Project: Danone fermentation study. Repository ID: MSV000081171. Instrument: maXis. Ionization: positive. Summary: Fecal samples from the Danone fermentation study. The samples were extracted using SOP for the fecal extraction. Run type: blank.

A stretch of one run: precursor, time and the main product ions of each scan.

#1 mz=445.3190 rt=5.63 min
97.099 = 0.051
141.078 = 0.055
159.129 = 0.068
164.932 = 0.055
233.075 = 0.137
241.033 = 0.051
355.048 = 0.042
382.931 = 0.036
382.990 = 0.051
405.238 = 0.057
408.071 = 0.034
411.155 = 0.089
427.159 = 0.066
443.214 = 0.095
445.314 = 1.000

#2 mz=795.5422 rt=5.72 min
172.042 = 0.064
174.999 = 0.064
180.904 = 0.070
214.036 = 0.078
223.051 = 0.084
263.013 = 0.081
306.267 = 0.072
337.104 = 0.110
364.827 = 0.075
365.131 = 0.072
395.829 = 0.064
401.099 = 0.058
416.279 = 0.058
424.827 = 0.064
456.788 = 0.055
482.744 = 0.070
564.718 = 0.058
623.706 = 0.058
739.212 = 0.061
793.965 = 0.090
794.029 = 0.058
795.551 = 1.000

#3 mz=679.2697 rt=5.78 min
182.890 = 0.034
243.064 = 0.035
337.103 = 0.345
338.110 = 0.092
364.374 = 0.032
365.136 = 1.000
366.138 = 0.182
367.150 = 0.057
577.968 = 0.035

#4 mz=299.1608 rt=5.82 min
141.086 = 0.091
175.031 = 0.069
181.955 = 0.118
211.202 = 0.082
234.958 = 0.085
251.900 = 0.118
254.899 = 0.065
274.928 = 0.078
281.132 = 0.069
294.065 = 0.072
297.152 = 0.072
299.158 = 1.000

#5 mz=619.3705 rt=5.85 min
87.041 = 0.058
149.056 = 0.049
250.212 = 0.054
252.894 = 0.061
283.160 = 0.066
307.157 = 0.049
319.194 = 0.049
337.103 = 0.136
434.070 = 0.054
448.799 = 0.051
451.054 = 0.085
475.773 = 0.061
490.939 = 0.058
560.975 = 0.068
568.771 = 0.054
573.359 = 0.083
574.062 = 0.056
575.966 = 0.061
586.228 = 0.049
596.990 = 0.054
616.324 = 0.071
619.370 = 1.000

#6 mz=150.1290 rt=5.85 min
105.035 = 0.049
121.030 = 0.010
134.097 = 0.021
135.104 = 0.142
136.107 = 0.020
150.127 = 1.000

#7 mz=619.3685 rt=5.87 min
128.984 = 0.056
233.077 = 0.053
259.079 = 0.050
260.844 = 0.096
290.009 = 0.073
320.893 = 0.067
328.946 = 0.050
339.099 = 0.064
350.863 = 0.091
374.883 = 0.056
423.036 = 0.053
454.857 = 0.061
460.252 = 0.047
473.283 = 0.050
485.743 = 0.047
515.324 = 0.067
515.786 = 0.047
553.751 = 0.061
573.370 = 0.099
574.373 = 0.058
619.368 = 1.000

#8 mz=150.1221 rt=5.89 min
76.930 = 0.117
105.036 = 0.331
106.040 = 0.129
134.090 = 0.107
135.104 = 1.000
136.107 = 0.183

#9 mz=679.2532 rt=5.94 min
149.063 = 0.036
224.995 = 0.035
226.950 = 0.033
269.191 = 0.041
299.139 = 0.036
334.908 = 0.033
337.065 = 0.088
337.105 = 0.708
338.106 = 0.103
363.085 = 0.033
365.135 = 1.000
366.141 = 0.201
367.143 = 0.048
399.766 = 0.050
432.854 = 0.033
526.878 = 0.038
544.833 = 0.045
549.060 = 0.036
601.158 = 0.032
601.726 = 0.038
608.756 = 0.032
676.150 = 0.035

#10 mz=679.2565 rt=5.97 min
142.945 = 0.040
225.041 = 0.040
333.218 = 0.038
337.106 = 0.516
338.106 = 0.068
339.116 = 0.034
354.964 = 0.040
364.672 = 0.033
365.135 = 1.000
366.138 = 0.135
397.689 = 0.055
403.943 = 0.037
471.026 = 0.034
518.802 = 0.037
539.013 = 0.033
586.377 = 0.031
620.705 = 0.041
677.428 = 0.045

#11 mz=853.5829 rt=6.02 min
217.091 = 0.037
240.895 = 0.035
244.866 = 0.038
271.878 = 0.040
277.219 = 0.038
290.868 = 0.044
303.046 = 0.038
337.097 = 0.037
388.938 = 0.041
406.813 = 0.040
433.876 = 0.037
434.167 = 0.040
453.318 = 0.032
497.861 = 0.037
610.725 = 0.032
759.645 = 0.032
807.988 = 0.138
808.078 = 0.057
829.609 = 0.032
849.483 = 0.035
850.038 = 0.047
853.584 = 1.000

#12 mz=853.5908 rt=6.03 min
125.094 = 0.054
206.951 = 0.056
228.926 = 0.045
233.080 = 0.043
266.876 = 0.040
292.860 = 0.047
318.851 = 0.038
337.095 = 0.088
362.877 = 0.054
592.050 = 0.058
595.734 = 0.038
655.792 = 0.038
697.404 = 0.061
712.299 = 0.058
732.868 = 0.038
764.940 = 0.038
808.069 = 0.040
808.897 = 0.041
850.045 = 0.043
851.002 = 0.049
851.084 = 0.054
853.587 = 1.000

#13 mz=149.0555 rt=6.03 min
80.948 = 0.037
105.034 = 0.099
106.037 = 0.066
134.096 = 0.050
135.105 = 0.585
149.059 = 1.000

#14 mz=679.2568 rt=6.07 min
158.963 = 0.036
305.147 = 0.032
337.050 = 0.040
337.100 = 0.482
338.111 = 0.194
365.078 = 0.056
365.133 = 1.000
366.139 = 0.227
392.084 = 0.036
487.716 = 0.031
538.486 = 0.037
574.946 = 0.039
643.007 = 0.056
677.391 = 0.063

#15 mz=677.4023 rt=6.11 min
154.052 = 0.034
164.936 = 0.030
247.203 = 0.034
265.972 = 0.030
303.048 = 0.040
316.041 = 0.034
316.888 = 0.039
337.106 = 0.684
338.109 = 0.211
356.878 = 0.034
365.136 = 1.000
366.094 = 0.030
366.142 = 0.217
412.820 = 0.036
420.809 = 0.034
516.326 = 0.031
631.374 = 0.046
677.407 = 0.428

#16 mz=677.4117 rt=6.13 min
174.868 = 0.051
183.063 = 0.060
200.961 = 0.060
226.911 = 0.040
226.950 = 0.044
230.943 = 0.051
271.052 = 0.049
299.140 = 0.047
300.851 = 0.040
327.051 = 0.061
330.833 = 0.063
336.925 = 0.047
337.105 = 0.535
338.106 = 0.075
364.163 = 0.044
365.137 = 1.000
366.150 = 0.044
406.873 = 0.049
631.401 = 0.065
632.419 = 0.042
673.393 = 0.049
677.408 = 0.575

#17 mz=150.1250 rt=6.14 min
105.040 = 0.018
106.036 = 0.009
117.049 = 0.011
118.063 = 0.010
120.079 = 0.011
121.023 = 0.006
134.094 = 0.039
135.103 = 0.171
136.110 = 0.019
140.963 = 0.013
143.939 = 0.006
150.128 = 1.000

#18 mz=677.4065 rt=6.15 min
90.975 = 0.053
126.165 = 0.056
189.012 = 0.036
193.082 = 0.036
199.144 = 0.042
337.105 = 0.374
337.684 = 0.050
338.116 = 0.120
356.813 = 0.044
361.103 = 0.054
365.137 = 1.000
366.142 = 0.232
401.228 = 0.042
488.027 = 0.036
564.226 = 0.039
573.362 = 0.063
598.113 = 0.039
600.804 = 0.038
612.047 = 0.045
631.324 = 0.042
635.513 = 0.038
677.409 = 0.402

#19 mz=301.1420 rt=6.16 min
142.947 = 0.086
226.870 = 0.083
252.920 = 0.054
254.896 = 0.066
256.872 = 0.054
259.280 = 0.069
282.288 = 0.060
299.348 = 0.123
301.138 = 1.000

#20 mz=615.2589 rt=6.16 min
90.977 = 0.071
158.965 = 0.116
164.930 = 0.074
168.070 = 0.096
238.898 = 0.051
265.964 = 0.068
266.888 = 0.054
288.857 = 0.045
309.689 = 0.059
312.010 = 0.057
313.173 = 0.085
337.107 = 1.000
338.105 = 0.201
370.814 = 0.054
371.856 = 0.082
378.139 = 0.085
401.116 = 0.074
437.181 = 0.068
531.170 = 0.048
552.883 = 0.048
573.369 = 0.054
575.859 = 0.062

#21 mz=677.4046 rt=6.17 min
198.086 = 0.045
216.085 = 0.049
226.951 = 0.088
252.912 = 0.041
254.867 = 0.037
335.230 = 0.081
336.963 = 0.043
337.106 = 0.917
339.124 = 0.064
350.999 = 0.049
365.137 = 1.000
366.144 = 0.217
376.830 = 0.041
485.063 = 0.041
485.311 = 0.039
500.825 = 0.043
551.863 = 0.041
585.392 = 0.047
610.766 = 0.041
631.380 = 0.041
674.529 = 0.039
677.403 = 0.511

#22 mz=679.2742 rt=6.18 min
97.066 = 0.039
116.062 = 0.040
220.941 = 0.044
249.154 = 0.054
337.103 = 0.771
338.105 = 0.040
341.191 = 0.039
361.146 = 0.040
365.136 = 1.000
365.750 = 0.039
366.138 = 0.241
367.149 = 0.049
369.273 = 0.066
371.241 = 0.040
390.844 = 0.037
398.891 = 0.040
466.865 = 0.066
499.153 = 0.037
631.399 = 0.061
632.390 = 0.042
675.303 = 0.037
677.408 = 0.362

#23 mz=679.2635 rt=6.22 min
216.923 = 0.041
220.929 = 0.039
226.948 = 0.041
246.868 = 0.037
254.913 = 0.052
275.008 = 0.041
288.856 = 0.041
337.107 = 0.721
338.106 = 0.091
345.234 = 0.039
365.138 = 1.000
366.142 = 0.227
367.098 = 0.043
414.903 = 0.046
426.790 = 0.065
436.116 = 0.063
457.287 = 0.044
514.764 = 0.052
519.329 = 0.046
587.879 = 0.055
633.403 = 0.043
677.408 = 0.133

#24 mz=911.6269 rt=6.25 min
159.012 = 0.081
216.915 = 0.081
227.020 = 0.066
337.098 = 0.154
369.031 = 0.069
438.864 = 0.072
476.783 = 0.103
504.775 = 0.107
505.695 = 0.097
513.774 = 0.072
533.780 = 0.075
543.767 = 0.069
544.777 = 0.085
683.798 = 0.066
758.823 = 0.085
781.824 = 0.075
783.237 = 0.072
867.919 = 0.078
907.360 = 0.072
907.714 = 0.113
909.056 = 0.081
911.634 = 1.000

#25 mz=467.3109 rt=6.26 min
128.953 = 1.000
159.020 = 0.532
186.122 = 0.532
198.904 = 0.511
212.905 = 0.383
215.125 = 0.468
216.916 = 0.532
264.935 = 0.404
312.854 = 0.383
318.957 = 0.468
337.096 = 0.340
339.904 = 0.383
345.919 = 0.575
366.121 = 0.426
410.344 = 0.340
412.089 = 0.681
419.963 = 0.553

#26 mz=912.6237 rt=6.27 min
165.026 = 0.463
188.791 = 0.658
226.953 = 0.488
264.874 = 0.585
270.977 = 1.000
329.190 = 0.488
337.107 = 0.756
365.889 = 0.512
445.145 = 0.585
462.158 = 0.561
486.226 = 0.536
533.511 = 0.756
570.836 = 0.585
600.275 = 0.634
600.748 = 0.707
680.607 = 0.707
734.789 = 0.488
780.335 = 0.488
886.805 = 0.512
896.091 = 0.658
897.931 = 0.536
909.577 = 0.488

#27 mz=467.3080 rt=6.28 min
117.086 = 0.051
128.952 = 0.051
131.978 = 0.064
148.926 = 0.039
193.029 = 0.046
222.889 = 0.057
337.112 = 0.048
338.114 = 0.037
342.998 = 0.051
352.836 = 0.103
366.010 = 0.071
384.906 = 0.037
386.836 = 0.041
401.000 = 0.062
404.796 = 0.060
418.895 = 0.057
426.200 = 0.039
449.101 = 0.037
464.293 = 0.057
465.083 = 0.046
465.168 = 0.041
467.313 = 1.000

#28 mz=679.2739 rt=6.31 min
194.938 = 0.052
226.125 = 0.050
232.916 = 0.053
241.098 = 0.044
264.895 = 0.052
275.904 = 0.050
288.981 = 0.041
295.032 = 0.044
312.139 = 0.052
337.062 = 0.100
337.105 = 0.430
338.109 = 0.179
339.109 = 0.063
358.855 = 0.061
360.762 = 0.044
365.134 = 1.000
366.143 = 0.304
437.172 = 0.041
472.921 = 0.070
572.663 = 0.053
634.410 = 0.042
677.403 = 0.061

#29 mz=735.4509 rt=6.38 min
90.976 = 0.051
184.887 = 0.058
262.913 = 0.063
272.877 = 0.060
321.141 = 0.060
337.117 = 0.053
360.983 = 0.058
365.148 = 0.056
366.847 = 0.058
376.813 = 0.060
392.295 = 0.074
403.009 = 0.063
409.038 = 0.072
422.073 = 0.053
438.781 = 0.067
442.661 = 0.060
455.136 = 0.081
580.271 = 0.074
589.055 = 0.063
689.435 = 0.137
697.489 = 0.060
735.455 = 1.000

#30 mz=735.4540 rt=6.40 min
181.025 = 0.031
204.924 = 0.028
269.907 = 0.040
328.837 = 0.036
337.177 = 0.043
338.097 = 0.031
351.301 = 0.043
421.243 = 0.051
422.241 = 0.036
459.177 = 0.044
493.427 = 0.032
523.324 = 0.032
527.841 = 0.029
532.887 = 0.036
568.919 = 0.037
603.958 = 0.029
622.929 = 0.029
631.398 = 0.049
632.414 = 0.031
689.443 = 0.165
690.466 = 0.054
735.450 = 1.000

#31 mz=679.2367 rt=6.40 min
214.889 = 0.108
228.897 = 0.065
230.989 = 0.041
243.097 = 0.041
270.988 = 0.056
278.878 = 0.056
279.959 = 0.038
322.896 = 0.061
337.100 = 0.982
338.106 = 0.257
339.107 = 0.041
339.264 = 0.059
365.073 = 0.041
365.136 = 1.000
366.022 = 0.041
366.138 = 0.378
473.006 = 0.041
513.848 = 0.050
610.935 = 0.061
675.531 = 0.043
676.437 = 0.045
677.414 = 0.164

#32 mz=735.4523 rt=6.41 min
128.951 = 0.070
184.069 = 0.064
224.023 = 0.067
226.955 = 0.113
366.145 = 0.075
374.844 = 0.067
376.802 = 0.070
466.889 = 0.084
473.175 = 0.084
475.965 = 0.064
485.822 = 0.064
584.560 = 0.064
635.400 = 0.075
640.624 = 0.078
666.149 = 0.099
686.052 = 0.084
689.443 = 0.203
690.406 = 0.064
690.439 = 0.096
698.808 = 0.064
733.366 = 0.081
735.453 = 1.000

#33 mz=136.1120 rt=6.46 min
121.089 = 0.081
134.097 = 0.094
136.112 = 1.000

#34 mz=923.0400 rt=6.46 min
175.991 = 0.317
242.954 = 0.100
245.936 = 0.136
247.934 = 0.251
291.937 = 0.112
319.938 = 0.118
321.933 = 0.221
342.918 = 0.112
433.943 = 0.175
433.995 = 0.106
453.948 = 0.299
454.943 = 0.100
565.969 = 0.254
566.041 = 0.124
657.967 = 0.202
677.971 = 0.486
678.960 = 0.127
747.781 = 0.100
789.899 = 0.103
789.994 = 1.000
790.982 = 0.130
921.481 = 0.139

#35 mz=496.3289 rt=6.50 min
81.032 = 0.077
90.976 = 0.033
128.957 = 0.036
142.953 = 0.058
175.029 = 0.048
186.122 = 0.054
226.958 = 0.046
234.070 = 0.040
260.898 = 0.033
261.110 = 0.031
279.884 = 0.036
312.859 = 0.051
362.925 = 0.056
381.015 = 0.031
395.723 = 0.048
398.809 = 0.035
429.288 = 0.036
459.418 = 0.038
494.333 = 0.043
494.387 = 0.033
494.568 = 0.081
496.332 = 1.000

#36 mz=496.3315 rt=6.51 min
120.985 = 0.032
162.052 = 0.050
186.128 = 0.066
186.914 = 0.034
226.942 = 0.042
254.896 = 0.034
255.234 = 0.040
288.879 = 0.038
316.876 = 0.040
322.894 = 0.040
338.902 = 0.034
365.029 = 0.042
365.142 = 0.036
368.035 = 0.040
390.855 = 0.046
398.819 = 0.038
408.811 = 0.048
435.252 = 0.060
450.544 = 0.058
493.321 = 0.044
494.551 = 0.127
496.328 = 1.000

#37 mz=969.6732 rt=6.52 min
90.978 = 0.084
128.956 = 0.063
141.941 = 0.075
216.923 = 0.072
236.153 = 0.105
287.081 = 0.066
321.062 = 0.063
335.224 = 0.063
335.965 = 0.078
337.107 = 0.075
362.902 = 0.075
451.936 = 0.093
498.907 = 0.075
566.682 = 0.066
648.419 = 0.066
659.766 = 0.066
733.007 = 0.108
739.437 = 0.078
832.657 = 0.090
838.650 = 0.063
965.743 = 0.066
969.672 = 1.000

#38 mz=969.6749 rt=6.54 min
140.053 = 0.060
151.075 = 0.060
167.007 = 0.084
205.097 = 0.063
226.945 = 0.084
288.865 = 0.055
334.845 = 0.051
338.111 = 0.055
338.802 = 0.046
360.784 = 0.065
364.848 = 0.065
408.251 = 0.080
446.856 = 0.046
480.909 = 0.063
516.858 = 0.080
544.200 = 0.046
597.119 = 0.048
693.437 = 0.046
786.910 = 0.046
834.868 = 0.048
870.257 = 0.053
969.668 = 1.000

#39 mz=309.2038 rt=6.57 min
155.019 = 0.059
222.886 = 0.059
240.916 = 0.064
243.949 = 0.051
246.874 = 0.043
251.129 = 0.053
265.002 = 0.056
274.093 = 0.051
307.230 = 0.117
309.202 = 1.000

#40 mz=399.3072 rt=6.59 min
192.951 = 0.103
194.937 = 0.039
203.055 = 0.043
274.854 = 0.036
323.316 = 0.062
325.819 = 0.043
327.301 = 0.039
330.931 = 0.079
332.719 = 0.039
339.169 = 0.043
360.924 = 0.054
379.326 = 0.049
380.021 = 0.054
399.311 = 1.000

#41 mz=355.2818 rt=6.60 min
82.944 = 0.075
120.003 = 0.087
124.088 = 0.069
133.100 = 0.051
135.116 = 0.072
147.088 = 0.110
182.918 = 0.084
293.030 = 0.054
332.292 = 0.060
337.174 = 0.051
340.266 = 0.051
343.948 = 0.069
353.100 = 0.060
355.283 = 1.000

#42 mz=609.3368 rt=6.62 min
90.972 = 0.046
226.955 = 0.057
248.885 = 0.051
337.097 = 0.103
338.114 = 0.101
339.011 = 0.046
365.143 = 0.080
376.904 = 0.046
398.899 = 0.053
413.021 = 0.046
467.360 = 0.057
469.029 = 0.078
470.803 = 0.085
472.915 = 0.048
478.157 = 0.080
480.235 = 0.046
512.989 = 0.048
518.765 = 0.053
520.830 = 0.051
563.851 = 0.069
564.112 = 0.060
609.337 = 1.000

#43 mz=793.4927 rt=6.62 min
226.961 = 0.068
294.102 = 0.065
299.143 = 0.065
352.967 = 0.062
365.136 = 0.062
374.011 = 0.101
385.196 = 0.071
386.809 = 0.089
429.284 = 0.065
452.877 = 0.062
453.982 = 0.077
514.916 = 0.068
646.975 = 0.062
700.194 = 0.080
702.238 = 0.062
710.304 = 0.077
711.689 = 0.065
747.500 = 0.301
756.850 = 0.062
790.602 = 0.095
791.562 = 0.062
793.484 = 1.000

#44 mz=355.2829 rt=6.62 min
75.028 = 0.353
82.947 = 0.559
90.976 = 0.235
93.037 = 0.441
137.091 = 0.353
175.133 = 0.338
226.951 = 0.485
230.136 = 0.265
252.277 = 0.382
313.300 = 0.279
331.301 = 0.471
338.344 = 1.000
338.779 = 0.323
339.341 = 0.309
341.173 = 0.279
349.321 = 0.559
350.652 = 0.309
353.109 = 0.294
353.283 = 0.529

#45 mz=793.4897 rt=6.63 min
133.077 = 0.029
163.037 = 0.039
198.082 = 0.027
226.951 = 0.038
250.104 = 0.030
286.986 = 0.028
355.893 = 0.031
407.118 = 0.029
429.283 = 0.035
444.921 = 0.029
448.783 = 0.031
508.886 = 0.029
635.829 = 0.037
642.999 = 0.039
655.862 = 0.028
682.992 = 0.031
744.803 = 0.040
747.481 = 0.082
748.483 = 0.029
790.541 = 0.032
791.598 = 0.042
793.491 = 1.000

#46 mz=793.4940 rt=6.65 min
80.946 = 0.055
87.045 = 0.060
128.953 = 0.081
133.094 = 0.052
327.939 = 0.052
365.127 = 0.050
373.167 = 0.050
381.211 = 0.052
384.860 = 0.094
392.795 = 0.052
398.812 = 0.055
400.966 = 0.060
419.977 = 0.058
521.868 = 0.073
538.446 = 0.055
594.697 = 0.055
602.384 = 0.052
676.597 = 0.052
747.499 = 0.178
748.488 = 0.092
791.593 = 0.099
793.490 = 1.000

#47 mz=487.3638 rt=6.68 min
90.973 = 0.066
135.118 = 0.056
173.126 = 0.074
226.959 = 0.061
235.969 = 0.059
264.926 = 0.069
282.905 = 0.066
288.856 = 0.048
291.827 = 0.043
294.953 = 0.088
299.947 = 0.061
305.845 = 0.056
337.115 = 0.090
352.909 = 0.059
372.800 = 0.051
382.941 = 0.048
414.873 = 0.053
445.261 = 0.053
487.361 = 1.000

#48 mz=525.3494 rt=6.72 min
142.950 = 0.034
164.931 = 0.121
173.008 = 0.051
186.910 = 0.036
281.179 = 0.040
302.849 = 0.060
327.193 = 0.036
337.106 = 0.134
346.863 = 0.091
360.901 = 0.055
400.823 = 0.036
412.912 = 0.036
413.274 = 0.045
419.970 = 0.034
438.238 = 0.068
504.353 = 0.034
505.032 = 0.038
507.345 = 0.043
522.588 = 0.045
523.295 = 0.043
523.398 = 0.062
525.353 = 1.000

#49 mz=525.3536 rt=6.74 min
120.987 = 0.056
186.911 = 0.104
228.951 = 0.036
291.208 = 0.036
331.206 = 0.052
346.068 = 0.038
358.879 = 0.056
360.869 = 0.070
365.133 = 0.043
388.884 = 0.050
390.956 = 0.043
422.890 = 0.063
455.116 = 0.047
506.886 = 0.052
509.419 = 0.063
510.377 = 0.038
523.372 = 0.041
525.352 = 1.000

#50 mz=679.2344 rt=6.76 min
158.965 = 0.058
164.926 = 0.036
226.919 = 0.045
308.865 = 0.040
337.051 = 0.045
337.106 = 0.643
338.110 = 0.096
350.842 = 0.040
365.058 = 0.047
365.135 = 1.000
366.085 = 0.040
366.139 = 0.369
382.844 = 0.038
409.786 = 0.054
424.776 = 0.050
485.858 = 0.041
540.757 = 0.041
582.709 = 0.056
630.826 = 0.043
658.086 = 0.052
677.396 = 0.124
677.473 = 0.056

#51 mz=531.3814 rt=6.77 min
186.907 = 0.061
200.948 = 0.047
216.911 = 0.066
226.954 = 0.044
254.904 = 0.057
264.928 = 0.044
299.156 = 0.049
301.907 = 0.049
326.908 = 0.066
328.886 = 0.042
348.878 = 0.054
380.941 = 0.052
386.791 = 0.049
399.041 = 0.044
434.827 = 0.074
464.780 = 0.044
469.927 = 0.054
529.370 = 0.098
531.388 = 1.000

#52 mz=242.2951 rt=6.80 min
125.099 = 0.759
145.092 = 1.000
149.126 = 0.587
175.003 = 0.655
175.035 = 0.621
183.097 = 0.793

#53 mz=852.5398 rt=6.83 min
219.063 = 0.161
226.951 = 0.123
238.895 = 0.136
276.929 = 0.123
337.100 = 0.339
399.153 = 0.142
404.885 = 0.123
431.933 = 0.136
444.660 = 0.130
466.243 = 0.148
466.912 = 0.123
587.758 = 0.191
599.439 = 0.167
652.699 = 0.179
655.960 = 0.197
713.703 = 0.161
720.796 = 0.130
805.533 = 0.235
807.975 = 0.272
807.998 = 0.339
849.584 = 0.235
852.537 = 1.000

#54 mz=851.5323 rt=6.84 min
142.951 = 0.045
186.910 = 0.086
243.905 = 0.045
283.251 = 0.051
295.876 = 0.055
304.886 = 0.045
322.887 = 0.049
337.120 = 0.051
359.952 = 0.043
368.836 = 0.047
371.893 = 0.043
436.820 = 0.053
440.767 = 0.057
512.817 = 0.055
670.934 = 0.070
719.477 = 0.043
763.373 = 0.065
805.545 = 0.164
806.529 = 0.082
808.004 = 0.067
842.392 = 0.045
851.532 = 1.000

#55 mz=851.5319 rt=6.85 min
158.968 = 0.084
334.709 = 0.035
336.930 = 0.046
383.888 = 0.034
437.871 = 0.040
516.091 = 0.035
518.145 = 0.036
529.183 = 0.038
532.702 = 0.047
580.782 = 0.052
592.384 = 0.039
643.807 = 0.039
747.486 = 0.036
751.372 = 0.047
751.918 = 0.052
773.209 = 0.046
805.543 = 0.085
806.543 = 0.092
808.020 = 0.087
847.599 = 0.045
848.595 = 0.073
851.531 = 1.000

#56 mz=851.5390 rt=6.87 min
87.045 = 0.060
164.931 = 0.029
168.077 = 0.034
183.064 = 0.033
224.889 = 0.046
224.927 = 0.029
228.895 = 0.029
260.905 = 0.039
359.021 = 0.044
411.296 = 0.039
439.156 = 0.034
535.176 = 0.049
574.743 = 0.030
794.662 = 0.038
805.528 = 0.104
806.527 = 0.035
808.001 = 0.049
808.993 = 0.043
847.584 = 0.060
848.586 = 0.084
850.014 = 0.046
851.540 = 1.000

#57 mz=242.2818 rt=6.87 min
85.100 = 0.094
142.948 = 0.070
242.283 = 1.000

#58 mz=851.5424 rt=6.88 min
90.977 = 0.086
226.951 = 0.084
229.999 = 0.069
245.943 = 0.059
298.989 = 0.057
336.312 = 0.055
342.914 = 0.069
503.945 = 0.049
689.442 = 0.047
693.801 = 0.049
739.284 = 0.051
747.480 = 0.053
748.506 = 0.051
755.750 = 0.069
790.784 = 0.057
791.974 = 0.049
805.535 = 0.104
805.771 = 0.071
806.531 = 0.100
808.008 = 0.082
847.598 = 0.061
851.537 = 1.000

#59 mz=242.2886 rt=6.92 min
85.101 = 0.143
99.125 = 0.149
142.952 = 0.116
144.097 = 0.071
165.088 = 0.083
198.096 = 0.095
204.925 = 0.074
225.169 = 0.077
230.833 = 0.110
242.285 = 1.000

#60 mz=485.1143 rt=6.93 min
90.976 = 0.077
128.952 = 0.094
159.091 = 0.104
164.928 = 0.117
195.120 = 0.074
216.920 = 0.111
226.915 = 0.081
244.868 = 0.091
266.862 = 0.094
299.873 = 0.074
348.864 = 0.087
351.256 = 0.067
355.247 = 0.067
358.867 = 0.074
390.873 = 0.070
416.935 = 0.067
420.847 = 0.097
429.407 = 0.081
444.956 = 0.084
482.716 = 0.114
483.310 = 0.134
485.109 = 1.000

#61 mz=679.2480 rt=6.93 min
129.986 = 0.058
135.002 = 0.055
158.965 = 0.073
184.070 = 0.041
186.911 = 0.039
226.957 = 0.065
244.870 = 0.044
326.897 = 0.058
337.102 = 0.499
338.113 = 0.142
364.956 = 0.039
365.024 = 0.050
365.139 = 1.000
366.140 = 0.104
366.855 = 0.041
404.917 = 0.053
440.322 = 0.041
476.985 = 0.053
540.884 = 0.048
552.912 = 0.048
677.404 = 0.097
677.444 = 0.094

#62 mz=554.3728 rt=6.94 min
81.033 = 0.044
117.091 = 0.093
158.020 = 0.044
158.972 = 0.044
170.943 = 0.042
175.131 = 0.072
200.955 = 0.048
204.948 = 0.059
226.953 = 0.118
242.285 = 0.057
297.072 = 0.046
337.100 = 0.110
353.077 = 0.124
403.233 = 0.070
470.819 = 0.053
486.878 = 0.055
497.023 = 0.051
528.664 = 0.055
543.363 = 0.049
551.648 = 0.082
552.524 = 0.044
554.372 = 1.000

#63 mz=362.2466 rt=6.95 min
90.975 = 1.000
158.966 = 0.247
208.945 = 0.259
211.951 = 0.296
226.955 = 0.679
268.280 = 0.235
284.872 = 0.198
360.270 = 0.296
